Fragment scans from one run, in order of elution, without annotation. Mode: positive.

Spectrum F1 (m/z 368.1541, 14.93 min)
#mass/charge|intensity
199.9664|100.0
285.2997|3.2

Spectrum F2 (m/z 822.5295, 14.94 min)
#mass/charge|intensity
184.1231|34.4
337.3890|9.1
496.4021|8.7
623.5715|100.0
637.5435|10.6
649.5688|86.6
763.5654|56.9
764.4729|22.1
804.6023|56.1
805.4478|17.9

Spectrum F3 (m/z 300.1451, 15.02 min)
#mass/charge|intensity
86.1045|16.9
237.2655|18.8
240.2968|8.3
244.0948|15.7
258.3134|16.2
264.3026|23.4
265.1745|13.1
272.2010|16.1
282.2640|67.7
283.1859|100.0

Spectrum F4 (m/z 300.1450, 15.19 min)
#mass/charge|intensity
67.0935|12.7
72.0853|17.4
201.0103|18.3
223.1640|12.5
254.1700|32.3
255.2095|17.1
258.1508|15.4
272.3226|22.9
282.2965|100.0
283.2513|92.9

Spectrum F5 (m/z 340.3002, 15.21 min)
#mass/charge|intensity
156.9209|0.5
227.8926|0.6
324.2759|0.5
324.8922|0.5
340.3004|100.0

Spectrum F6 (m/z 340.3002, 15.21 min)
#mass/charge|intensity
96.0397|17.5
247.2640|15.7
257.2244|12.9
266.2635|17.6
280.1465|27.6
295.2903|16.1
298.2528|15.9
304.6730|19.8
322.2959|100.0
323.3270|54.6

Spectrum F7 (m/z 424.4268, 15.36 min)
#mass/charge|intensity
105.0286|15.0
131.0400|7.5
209.0627|3.5
225.0613|30.3
239.1609|5.2
301.1234|100.0
329.3048|6.0
405.7689|5.6
406.8362|10.1
407.4485|17.6

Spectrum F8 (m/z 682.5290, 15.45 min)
#mass/charge|intensity
184.0738|100.0
185.0774|27.6
186.0783|13.6

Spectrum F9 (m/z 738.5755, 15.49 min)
#mass/charge|intensity
125.0001|6.0
176.1297|3.5
184.0739|100.0
185.0777|25.4
186.0777|10.3
272.1893|3.6
339.0375|4.1
365.0111|3.8
366.9018|3.7
481.3286|4.0

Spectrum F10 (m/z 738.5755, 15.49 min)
#mass/charge|intensity
184.0084|100.0
185.0411|24.5
424.2420|38.4
480.3219|14.2
497.5759|17.5
498.5037|14.5
553.5275|20.4
704.5014|13.4
721.2802|22.5
729.7999|13.5

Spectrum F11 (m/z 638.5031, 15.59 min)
#mass/charge|intensity
184.0738|100.0
185.0775|30.2
186.0783|14.2

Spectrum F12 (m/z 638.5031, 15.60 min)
#mass/charge|intensity
184.0028|100.0
184.9995|27.8
186.0150|10.3

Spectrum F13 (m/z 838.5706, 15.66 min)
#mass/charge|intensity
240.1129|15.4
258.0859|70.9
281.2434|12.0
540.3647|15.1
544.5102|10.8
581.5364|100.0
582.4380|15.2
603.6317|27.8
737.6720|18.7
820.6382|9.2

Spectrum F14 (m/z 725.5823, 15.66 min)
#mass/charge|intensity
184.0561|100.0
185.2098|7.6
282.0226|9.7
287.2728|3.7
300.2260|9.5
420.2103|6.9
621.7996|5.5
627.6063|17.6
706.5921|7.8
707.4577|7.9

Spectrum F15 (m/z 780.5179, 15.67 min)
#mass/charge|intensity
102.0551|20.6
184.0738|100.0
185.0776|11.1
186.0784|3.6
227.2010|11.8
255.2323|14.6
489.4381|3.2
507.4537|6.6
581.4889|9.6
780.5184|3.7

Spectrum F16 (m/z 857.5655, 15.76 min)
#mass/charge|intensity
282.9678|100.0
575.5279|43.8
597.5142|56.3
598.4951|3.8
615.6984|9.3
695.5844|2.5
783.7128|3.2
831.1277|2.4
839.6743|13.2
840.5596|3.2

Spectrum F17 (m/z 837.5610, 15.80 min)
#mass/charge|intensity
444.4197|17.2
497.1829|14.1
542.4337|14.0
556.3765|26.8
579.5933|14.6
651.7292|29.7
652.4713|100.0
695.9800|33.0
739.8478|20.1
806.3605|17.8

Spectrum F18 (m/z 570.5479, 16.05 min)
#mass/charge|intensity
123.1406|5.5
135.0712|8.6
149.0992|5.5
207.1114|4.5
225.1590|49.7
254.2605|25.0
271.3014|4.7
272.2794|100.0
328.3368|13.7
496.5075|14.3

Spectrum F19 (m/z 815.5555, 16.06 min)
#mass/charge|intensity
184.0070|70.1
442.1679|16.2
447.3910|15.4
630.9655|15.9
712.6909|18.7
716.4585|16.2
756.5469|24.2
757.6038|42.2
797.6951|100.0
798.5433|15.9

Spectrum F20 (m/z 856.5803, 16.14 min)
#mass/charge|intensity
184.0211|100.0
185.0185|26.5
186.0740|10.5
258.0096|8.2
572.5363|3.8
583.8895|3.1
599.4791|34.0
671.6127|2.5
727.4214|2.6
755.5060|3.8

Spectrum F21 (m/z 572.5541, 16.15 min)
#mass/charge|intensity
225.2111|46.7
226.2228|44.5
254.3162|19.0
255.3016|21.4
272.3154|82.1
273.3147|100.0
274.3174|29.2
329.3792|17.5
497.5961|14.4
498.5848|13.0

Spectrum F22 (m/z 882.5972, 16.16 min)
#mass/charge|intensity
257.0959|3.5
257.9740|33.2
318.2706|3.1
339.1733|4.9
571.1736|4.6
580.4710|3.5
625.5444|100.0
780.4765|4.4
781.5723|20.8
864.6707|6.5

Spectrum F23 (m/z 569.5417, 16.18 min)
#mass/charge|intensity
135.0775|21.3
149.0949|25.6
151.1745|12.4
225.2198|98.1
253.2459|11.7
254.3152|26.1
271.2077|93.1
272.2250|100.0
327.3141|18.2
496.4675|27.1

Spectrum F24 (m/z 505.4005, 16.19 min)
#mass/charge|intensity
151.1764|16.4
235.2537|16.7
311.3051|13.6
338.2622|25.7
362.3077|25.8
431.3548|14.1
459.4626|22.9
487.3290|75.2
488.3775|100.0
496.7433|53.4

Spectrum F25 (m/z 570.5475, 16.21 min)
#mass/charge|intensity
135.1478|12.1
225.1377|50.4
226.1812|22.2
254.2250|19.6
255.2531|8.7
272.2726|100.0
273.2659|48.4
328.3453|15.2
329.3348|8.7
497.5122|11.2

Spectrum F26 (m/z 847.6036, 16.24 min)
#mass/charge|intensity
101.1006|5.2
120.9664|13.9
124.0364|6.6
150.8492|4.9
222.0143|100.0
223.0176|8.5
320.8474|4.9
356.8864|4.6
648.5009|14.0
688.4424|5.7

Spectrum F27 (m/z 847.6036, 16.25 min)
#mass/charge|intensity
221.9862|94.3
626.7218|15.3
647.8862|27.9
648.5447|100.0
735.4844|24.4
745.7266|39.3
746.6476|84.9
789.6778|17.6
815.7554|43.1
847.6028|15.3

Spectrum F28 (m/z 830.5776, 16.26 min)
#mass/charge|intensity
184.0273|100.0
343.4090|16.0
570.7109|76.0
571.6480|28.7
645.8649|33.5
661.6329|16.3
745.6406|16.0
753.4372|20.3
784.6000|14.8
811.7736|27.2

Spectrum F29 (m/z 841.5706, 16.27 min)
#mass/charge|intensity
184.0325|57.3
575.5128|20.6
610.5610|25.1
628.5444|20.9
647.5756|14.6
717.5993|100.0
719.5258|21.4
765.5295|27.4
817.8826|63.4
823.5706|78.9

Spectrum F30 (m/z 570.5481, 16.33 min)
#mass/charge|intensity
135.0676|9.5
137.0397|5.0
149.0921|6.8
207.1747|4.5
225.1631|52.4
254.2895|21.2
271.2840|6.5
272.2758|100.0
328.3016|15.3
496.5318|14.3

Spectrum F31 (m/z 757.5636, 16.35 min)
#mass/charge|intensity
570.5217|15.5
571.6115|20.6
572.5668|100.0

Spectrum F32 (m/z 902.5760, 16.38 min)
#mass/charge|intensity
332.1058|29.2
581.4378|39.3
625.3361|25.4
761.6071|17.0
769.4986|17.7
842.5987|56.6
843.5205|100.0
858.6427|24.6
884.6288|66.5
889.6946|42.6

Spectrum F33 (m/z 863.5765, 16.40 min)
#mass/charge|intensity
294.0485|100.0
570.5396|45.4
584.4334|18.8
668.0330|32.2
677.9345|25.8
678.5441|94.9
690.5360|15.8
795.9241|28.0
852.2613|20.8
855.8315|60.2

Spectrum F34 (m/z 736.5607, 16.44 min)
#mass/charge|intensity
183.9812|12.0
311.2111|2.7
570.5439|6.4
571.6227|6.6
595.4482|100.0
678.6206|13.9
679.7076|3.1
693.0438|4.2
706.4450|2.8

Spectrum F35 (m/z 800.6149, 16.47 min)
#mass/charge|intensity
183.9961|38.7
231.0641|13.3
496.2712|14.5
511.0737|13.4
570.5839|66.7
571.5432|80.6
617.5638|23.3
627.6057|20.1
741.4681|100.0
782.7495|14.7

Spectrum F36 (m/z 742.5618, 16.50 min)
#mass/charge|intensity
183.9824|100.0
313.7567|5.6
506.4444|5.1
570.5153|30.2
601.7040|4.2
617.5925|17.5
618.5986|11.6
681.5974|10.1
724.3233|18.1

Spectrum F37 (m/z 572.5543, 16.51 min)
#mass/charge|intensity
135.0681|11.2
225.1475|44.3
226.1956|42.7
254.2793|17.1
255.2607|22.3
272.2749|81.2
273.2682|100.0
274.2631|25.1
329.3066|13.1
497.5721|14.0

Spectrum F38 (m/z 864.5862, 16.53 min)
#mass/charge|intensity
258.1671|96.8
309.2530|4.2
496.4572|7.2
566.3900|5.7
607.5867|100.0
624.4454|7.2
679.6432|4.2
726.6502|6.5
735.0322|4.6
763.4269|21.9

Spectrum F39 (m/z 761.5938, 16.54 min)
#mass/charge|intensity
184.0644|9.2
521.3758|9.3
570.6207|25.3
575.6693|11.6
576.5782|100.0
588.7557|12.3
619.7445|7.6
620.6261|42.6
743.6944|21.8
744.4886|30.0

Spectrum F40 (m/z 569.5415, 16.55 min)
#mass/charge|intensity
134.9770|41.8
149.1831|28.6
163.1780|18.9
225.2154|100.0
253.0919|27.1
271.3203|75.0
272.2468|88.1
328.3915|20.3
346.4218|15.8
495.6625|21.1

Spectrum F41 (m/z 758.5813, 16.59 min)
#mass/charge|intensity
184.0158|9.8
280.9630|5.6
429.0978|12.9
570.9801|4.0
571.6634|23.7
572.7200|27.5
573.5353|100.0
617.6196|5.0
664.5421|5.0
740.6694|5.4

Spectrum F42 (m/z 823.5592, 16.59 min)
#mass/charge|intensity
184.0513|59.2
365.4288|51.4
638.6810|100.0
659.5447|45.2
665.9524|58.5
721.6229|35.4
763.5674|39.8
764.4890|37.2
796.7140|35.8
811.5956|37.1

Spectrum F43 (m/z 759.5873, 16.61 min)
#mass/charge|intensity
184.0832|10.4
298.1802|2.3
505.3416|2.5
575.4470|100.0
619.5378|14.6
685.8174|5.0
699.3163|2.3
731.5632|3.1
742.4305|6.2
743.5854|11.9

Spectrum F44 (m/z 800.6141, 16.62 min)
#mass/charge|intensity
231.0745|31.3
511.2023|21.9
570.5785|81.4
571.5507|67.9
615.6212|20.2
617.4459|69.5
627.6227|22.4
713.5715|36.3
741.4768|100.0
782.8038|70.8

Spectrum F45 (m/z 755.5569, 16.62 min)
#mass/charge|intensity
95.0852|2.2
184.0739|100.0
185.0773|13.3
225.2210|3.3
272.2966|2.4
299.2567|2.4
359.3282|2.1
570.5486|31.4

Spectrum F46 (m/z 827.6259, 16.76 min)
#mass/charge|intensity
257.9670|40.7
569.8541|5.4
570.4846|79.6
571.5716|12.2
643.4403|8.3
644.5654|24.0
726.3679|25.6
766.5358|6.9
767.4267|72.3
768.3919|100.0

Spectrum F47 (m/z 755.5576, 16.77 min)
#mass/charge|intensity
184.0737|100.0
185.0772|13.2
225.2217|2.0
272.2960|2.2
570.5482|22.9

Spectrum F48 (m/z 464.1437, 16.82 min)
#mass/charge|intensity
210.2222|11.6
222.2223|100.0
240.2328|18.4
242.2482|2.5
343.0155|2.4
361.0272|4.2

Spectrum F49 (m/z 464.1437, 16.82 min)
#mass/charge|intensity
222.1860|88.7
236.1740|2.6
240.2089|9.7
242.1950|4.0
434.3614|12.0
446.4449|69.5
447.0664|100.0

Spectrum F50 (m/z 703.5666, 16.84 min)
#mass/charge|intensity
184.0456|100.0
185.0591|29.9
186.0426|13.6
685.5894|14.5

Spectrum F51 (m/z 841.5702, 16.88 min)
#mass/charge|intensity
345.3651|26.4
450.3198|43.4
463.1560|30.2
545.4022|37.0
721.0247|41.2
780.1215|100.0
782.6579|41.7
797.6078|24.8
823.5173|53.3
826.5730|33.1

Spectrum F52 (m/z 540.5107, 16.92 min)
#mass/charge|intensity
290.1528|7.4
327.2122|66.7
343.2671|5.0
371.2190|4.6
464.3394|7.7
482.4914|11.6
510.5411|8.1
522.6232|20.6
523.5252|31.2
540.5084|100.0

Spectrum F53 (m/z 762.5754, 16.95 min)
#mass/charge|intensity
145.1026|3.6
184.0739|100.0
337.2738|8.0
344.9026|3.2
352.1647|3.2
410.3605|3.4
426.9675|3.4
614.9623|3.4
617.4935|3.8
621.4878|11.0

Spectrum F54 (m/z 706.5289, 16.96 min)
#mass/charge|intensity
184.0738|100.0
185.0774|27.6
186.0783|11.8

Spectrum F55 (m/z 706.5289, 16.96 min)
#mass/charge|intensity
184.0232|100.0
185.0370|33.0
186.0008|16.1
322.2961|7.7
385.3178|5.4
688.6390|2.3

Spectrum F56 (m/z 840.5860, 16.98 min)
#mass/charge|intensity
258.0257|95.2
281.2357|7.6
324.2640|12.4
450.3767|14.1
476.3373|21.5
583.5574|100.0
600.2940|8.1
738.6527|7.1
739.6568|25.5
782.5153|8.4

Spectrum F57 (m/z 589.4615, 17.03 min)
#mass/charge|intensity
251.1635|52.0
265.3076|47.4
307.2448|24.4
313.3046|48.4
325.3180|31.3
339.3212|69.6
353.2433|26.6
531.2959|100.0
571.8604|26.4
572.4954|36.8

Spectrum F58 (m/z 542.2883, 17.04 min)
#mass/charge|intensity
203.1645|2.1
255.9916|4.2
269.2307|40.2
274.1557|2.2
287.2511|41.9
374.4413|3.3
441.2281|100.0
455.3217|4.5
500.3609|2.7
524.2773|2.6

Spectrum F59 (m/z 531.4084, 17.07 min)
#mass/charge|intensity
111.0669|7.9
123.0418|2.6
125.1524|2.5
167.2149|3.3
185.1404|3.7
273.1558|35.6
291.1496|29.3
345.2020|100.0
512.2327|2.5
513.3586|34.4

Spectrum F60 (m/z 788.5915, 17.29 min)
#mass/charge|intensity
184.0202|67.3
524.3489|17.8
577.5507|16.5
602.6007|16.9
603.5131|94.4
647.5849|100.0
717.7091|14.2
730.5649|48.9
770.6522|15.0
771.5620|12.6

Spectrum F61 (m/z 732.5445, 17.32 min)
#mass/charge|intensity
183.9960|100.0
185.0140|28.2
186.0198|13.7

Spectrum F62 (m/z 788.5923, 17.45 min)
#mass/charge|intensity
183.9919|12.4
603.5444|58.8
647.4751|100.0
730.5380|4.2
770.7347|3.6

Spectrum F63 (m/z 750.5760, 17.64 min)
#mass/charge|intensity
183.9875|48.3
359.2546|5.7
388.3907|5.2
392.3146|12.4
510.2819|5.6
524.3224|7.2
570.5912|5.5
577.5881|15.4
609.5291|100.0
692.4984|23.8

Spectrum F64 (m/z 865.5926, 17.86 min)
#mass/charge|intensity
506.1902|7.9
524.4182|11.5
579.7447|5.8
605.5022|8.8
626.5187|9.3
679.7612|11.2
680.8129|100.0
764.7669|6.0
807.4585|10.5
848.6927|6.5

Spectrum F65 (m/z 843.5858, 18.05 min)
#mass/charge|intensity
185.2086|27.6
303.3110|51.2
560.2287|100.0
603.5945|53.4
737.5496|32.2
753.5866|51.7
783.6357|37.2
784.4111|38.0
800.5342|42.8
829.9631|25.4

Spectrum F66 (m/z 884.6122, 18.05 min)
#mass/charge|intensity
258.0366|35.7
280.0773|3.5
627.5386|100.0
628.5286|7.3
783.0289|4.2
783.6892|17.5

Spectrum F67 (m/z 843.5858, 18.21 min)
#mass/charge|intensity
368.0514|37.0
476.5710|37.5
481.3615|61.6
629.7056|100.0
665.5145|77.9
701.5847|46.7
749.5303|76.8
756.5622|58.7
784.5273|73.8
825.4510|53.0

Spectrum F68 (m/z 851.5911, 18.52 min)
#mass/charge|intensity
221.9584|35.3
478.3573|33.8
528.2169|37.7
625.6490|47.8
626.7509|42.2
665.6180|63.9
687.5360|38.5
688.1482|41.5
764.5309|100.0
833.8150|52.9

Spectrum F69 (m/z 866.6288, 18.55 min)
#mass/charge|intensity
419.2807|11.1
629.6696|24.9
681.0710|46.7
681.7459|100.0
806.7617|15.6
807.6115|21.4
808.6851|27.6
814.0360|12.7
834.6281|13.5
848.7453|11.3

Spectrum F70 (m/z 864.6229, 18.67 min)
#mass/charge|intensity
395.3576|8.5
571.6508|3.6
625.6427|5.8
679.6110|100.0
723.8046|4.7
728.5981|41.2
767.0118|5.2
806.0464|5.0
806.7397|13.3
846.6194|6.0

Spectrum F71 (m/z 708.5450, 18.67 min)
#mass/charge|intensity
184.0738|100.0
185.0774|26.4
186.0782|11.9

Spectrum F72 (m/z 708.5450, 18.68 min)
#mass/charge|intensity
183.9865|100.0
184.9776|30.2
185.9720|12.4

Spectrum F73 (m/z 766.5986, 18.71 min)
#mass/charge|intensity
183.9971|62.9
184.9853|2.6
623.4472|6.0
624.5525|13.4
625.4921|100.0
662.3276|6.5
707.5453|12.3
708.4776|2.7
728.6205|3.3
749.4367|3.2

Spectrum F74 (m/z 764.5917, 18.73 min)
#mass/charge|intensity
184.0161|25.4
579.5764|2.0
623.4749|100.0
624.2117|4.0
706.5806|26.2

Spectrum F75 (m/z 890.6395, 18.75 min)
#mass/charge|intensity
184.0248|10.1
265.9868|4.8
294.2236|4.2
634.4494|4.6
705.5528|45.9
706.6201|25.9
707.6055|100.0
830.6272|3.5
832.6067|21.4
839.5182|7.6

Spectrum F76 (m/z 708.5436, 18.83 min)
#mass/charge|intensity
184.0738|100.0
185.0775|27.7
186.0783|13.3

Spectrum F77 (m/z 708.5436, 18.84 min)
#mass/charge|intensity
184.0132|100.0
185.0041|33.8
185.9922|15.7

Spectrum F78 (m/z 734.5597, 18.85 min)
#mass/charge|intensity
183.9784|100.0
184.9610|28.7
185.9749|10.5

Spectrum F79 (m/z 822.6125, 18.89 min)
#mass/charge|intensity
184.0104|100.0
185.0967|27.1
524.2196|10.9
637.5275|10.5
657.6836|10.1
681.5717|12.1
762.4330|9.0
763.4285|24.6
764.5040|43.8
805.0764|15.8

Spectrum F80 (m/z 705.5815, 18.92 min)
#mass/charge|intensity
184.0737|100.0
185.0774|27.2
186.0781|12.3

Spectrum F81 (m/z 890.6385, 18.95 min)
#mass/charge|intensity
246.0625|21.8
342.2651|16.7
419.3701|23.0
530.2619|19.0
629.5522|70.3
630.4224|76.8
705.6450|58.4
754.4578|100.0
832.5664|27.1
854.5440|18.9

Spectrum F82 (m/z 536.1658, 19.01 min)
#mass/charge|intensity
149.0453|45.7
167.0560|16.5
221.0851|9.0
223.0645|10.3
239.0959|7.9
281.0520|49.2
299.0627|100.0
344.9776|19.1
359.0298|16.5
415.0381|48.3

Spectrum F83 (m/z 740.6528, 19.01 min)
#mass/charge|intensity
184.0740|100.0
185.0776|25.2
186.0784|10.1

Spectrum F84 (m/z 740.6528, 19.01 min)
#mass/charge|intensity
184.0470|100.0
185.0255|25.4
185.9945|8.6
599.5472|2.7
710.6343|2.7
721.9813|2.4
722.6628|14.2

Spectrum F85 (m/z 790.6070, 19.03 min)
#mass/charge|intensity
184.0244|100.0
506.4865|4.3
524.3006|12.4
605.7037|5.5
648.5898|2.1
649.5803|42.4
732.5716|38.1

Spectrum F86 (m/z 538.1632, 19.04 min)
#mass/charge|intensity
149.0453|62.8
167.0561|22.5
281.0520|37.1
283.0494|44.3
299.0624|77.4
300.0633|35.1
301.0602|100.0
346.9752|24.3
361.0272|20.6
417.0361|81.8

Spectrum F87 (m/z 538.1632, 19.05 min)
#mass/charge|intensity
280.9851|12.3
282.0000|6.3
283.0098|15.5
504.1302|4.3
505.0718|45.1
521.0150|100.0

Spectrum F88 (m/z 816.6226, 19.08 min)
#mass/charge|intensity
183.9682|19.9
478.4281|2.6
605.5714|3.5
629.6240|10.4
630.5275|14.4
631.4858|100.0
675.5370|62.3
757.4389|7.0
758.5113|96.4
798.6843|2.4

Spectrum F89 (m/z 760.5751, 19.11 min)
#mass/charge|intensity
184.0741|100.0
185.0776|23.5
186.0784|8.4
577.5651|10.6
701.5576|6.4

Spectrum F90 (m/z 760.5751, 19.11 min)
#mass/charge|intensity
183.9803|100.0
184.9886|23.8
185.9979|7.3
577.6115|3.0
700.6176|3.3
701.5303|91.2
702.1455|2.0

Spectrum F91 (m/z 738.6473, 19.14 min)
#mass/charge|intensity
184.0082|100.0
184.9845|15.2
721.5724|14.7

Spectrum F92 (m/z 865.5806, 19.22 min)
#mass/charge|intensity
478.3637|21.8
526.4110|37.7
609.2681|25.0
679.5601|15.3
680.6008|33.4
733.3726|23.5
734.6901|100.0
735.6365|16.4
764.6689|13.3
805.4802|25.9

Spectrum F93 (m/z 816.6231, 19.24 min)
#mass/charge|intensity
184.0610|30.1
629.5767|9.4
630.6861|12.8
631.6093|72.4
674.9704|11.2
675.6378|71.1
756.7183|3.9
757.6320|20.7
758.5913|100.0
799.5039|8.3

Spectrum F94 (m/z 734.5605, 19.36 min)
#mass/charge|intensity
183.9857|100.0
184.9951|26.3
185.9716|10.9

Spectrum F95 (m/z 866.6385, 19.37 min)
#mass/charge|intensity
305.2992|10.4
560.4555|13.7
582.2750|10.1
610.2524|8.4
681.6763|100.0
733.8670|10.4
735.5806|32.5
752.5389|5.0
808.5128|73.7
809.5408|14.8

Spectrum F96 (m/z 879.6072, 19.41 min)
#mass/charge|intensity
255.2560|19.0
539.1677|28.7
748.7147|22.7
776.7767|23.6
796.5364|39.5
849.2656|34.2
851.9756|47.2
860.5562|100.0
862.3033|19.8
874.1902|48.7

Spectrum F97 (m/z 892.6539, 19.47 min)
#mass/charge|intensity
503.3782|24.4
651.5643|18.1
707.6924|33.5
751.4546|27.8
760.9847|57.7
761.6552|70.9
802.9238|24.5
834.6045|100.0
856.5956|17.5
875.4365|45.1

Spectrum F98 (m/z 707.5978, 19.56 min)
#mass/charge|intensity
125.0001|2.3
184.0740|100.0
185.0775|27.5
186.0784|12.1

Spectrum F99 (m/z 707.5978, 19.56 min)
#mass/charge|intensity
184.0374|100.0
185.0116|30.0
186.0097|14.5
689.5949|6.8

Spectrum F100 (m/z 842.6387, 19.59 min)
#mass/charge|intensity
183.9775|100.0
655.7916|3.0
656.5906|6.4
657.6246|22.7
659.5971|10.3
701.6122|37.2
748.5460|4.5
782.7916|6.4
783.4865|53.6
784.4960|6.0

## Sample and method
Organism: Homo sapiens
MS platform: LTQ Orbitrap Velos
Strain: HEK293T-ACE2
Treatment: SARS-CoV-2 infection (USA-WA1/2020)
Material: cells
Title: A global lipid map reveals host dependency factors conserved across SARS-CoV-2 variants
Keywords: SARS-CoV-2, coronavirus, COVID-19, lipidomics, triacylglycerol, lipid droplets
